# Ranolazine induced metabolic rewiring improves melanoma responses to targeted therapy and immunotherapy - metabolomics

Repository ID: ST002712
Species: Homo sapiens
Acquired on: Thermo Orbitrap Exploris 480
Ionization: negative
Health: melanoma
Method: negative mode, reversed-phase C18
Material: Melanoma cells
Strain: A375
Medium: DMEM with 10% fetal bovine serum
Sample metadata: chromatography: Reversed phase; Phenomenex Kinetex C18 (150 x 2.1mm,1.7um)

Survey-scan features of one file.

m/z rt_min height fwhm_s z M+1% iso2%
330.292 2.63 5.3e4 5 - - -
571.326 2.63 5.3e4 4 - - -
125.900 2.63 5.2e4 14 - - -
271.119 2.63 5.1e4 6 - - -
392.317 2.63 1.6e5 20 - - -
389.340 2.63 7.0e4 6 - - -
143.035 2.63 6.5e4 5 - - -
145.051 2.63 6.3e4 8 - - -
387.275 2.63 5.9e4 2 - - -
312.299 2.63 5.8e4 2 - - -
87.009 2.64 4.3e5 17 - - -
299.259 2.64 2.8e5 2 - - -
870.558 2.64 2.2e5 4 - - -
68.996 2.64 1.4e5 24 - - -
103.040 2.64 1.1e5 5 - - -
179.056 2.64 5.4e4 2 - - -
311.296 2.64 1.6e5 5 - - -
843.539 2.64 7.4e4 3 - - -
784.514 2.64 6.9e4 6 - - -
821.518 2.64 6.1e4 5 - - -
535.349 2.64 5.8e4 3 - - -
134.047 2.64 5.5e4 5 - - -
131.990 2.65 5.9e4 12 - - -
847.534 2.65 3.1e5 4 1 49 16
641.591 2.65 5.5e4 6 - - -
869.555 2.65 3.2e5 6 - - -
571.513 2.65 8.7e4 6 - - -
764.517 2.65 5.2e4 2 - - -
155.002 2.66 3.4e5 22 - - -
538.377 2.66 7.8e4 9 - - -
201.113 2.66 5.5e4 5 - - -
415.262 2.66 1.1e5 1 - - -
353.306 2.66 1.0e5 1 - - -
223.020 2.66 1.0e5 8 - - -
313.239 2.66 8.9e4 2 - - -
425.291 2.66 7.7e4 1 - - -
670.300 2.66 5.7e4 7 - - -
221.067 2.66 5.5e4 4 - - -
439.306 2.67 1.5e5 2 - - -
285.244 2.67 1.1e5 2 - - -
409.332 2.67 5.4e4 2 - - -
194.906 2.67 1.2e5 16 - - -
94.925 2.67 6.7e4 3 - - -
450.297 2.67 6.0e4 3 - - -
116.972 2.68 2.6e5 18 - - -
99.020 2.68 7.8e4 4 - - -
469.293 2.68 5.8e4 6 - - -
112.986 2.68 7.4e5 1 - - -
408.269 2.68 7.7e4 5 - - -
171.066 2.68 5.2e4 2 - - -
256.846 2.68 5.2e4 1 - - -
782.496 2.68 5.0e4 2 - - -
412.343 2.69 1.7e5 2 - - -
388.299 2.69 1.4e5 1 - - -
389.335 2.69 7.5e4 6 - - -
536.405 2.69 5.5e4 5 - - -
688.581 2.69 5.1e4 3 - - -
398.328 2.69 8.6e4 2 - - -
305.023 2.69 7.2e4 8 - - -
185.155 2.69 6.4e4 8 - - -
100.004 2.69 5.9e4 7 - - -
351.231 2.70 5.2e5 2 1 17 37
463.328 2.70 2.0e5 2 1 27 -
362.263 2.70 1.9e5 3 - - -
439.283 2.70 1.1e5 2 - - -
449.312 2.70 9.5e4 2 - - -
513.355 2.70 5.3e4 4 - - -
701.594 2.70 5.8e5 3 1 52 18
98.395 2.70 3.3e5 1 - - -
323.190 2.70 3.3e5 1 - - -
295.189 2.70 2.7e5 1 - - -
635.475 2.70 2.3e5 2 1 50 -
543.463 2.70 1.7e5 1 - - -
285.160 2.70 1.1e5 1 - - -
256.997 2.70 1.1e5 6 - - -
312.179 2.70 1.0e5 1 - - -
273.207 2.70 7.8e4 1 - - -
683.417 2.70 7.2e4 5 - - -
515.282 2.70 6.7e4 5 - - -
221.082 2.70 6.0e4 2 - - -
391.208 2.70 5.8e4 1 - - -
315.145 2.70 5.5e4 2 - - -
98.506 2.71 3.3e5 1 - - -
769.502 2.71 1.8e5 5 - - -
669.298 2.71 1.1e5 3 - - -
585.510 2.71 9.4e4 1 - - -
779.571 2.71 8.3e4 3 - - -
201.957 2.71 7.3e4 6 - - -
339.210 2.71 6.9e4 2 - - -
143.035 2.71 6.6e4 6 - - -
330.292 2.71 5.9e4 3 - - -
255.088 2.71 5.6e4 6 - - -
403.140 2.71 5.5e4 2 - - -
459.351 2.71 5.4e4 4 - - -
871.561 2.71 5.3e4 7 - - -
299.259 2.71 2.8e5 2 - - -
633.528 2.71 2.6e5 2 - - -
337.215 2.71 2.2e5 2 - - -
634.532 2.71 1.8e5 1 - - -
645.450 2.71 1.8e5 5 - - -
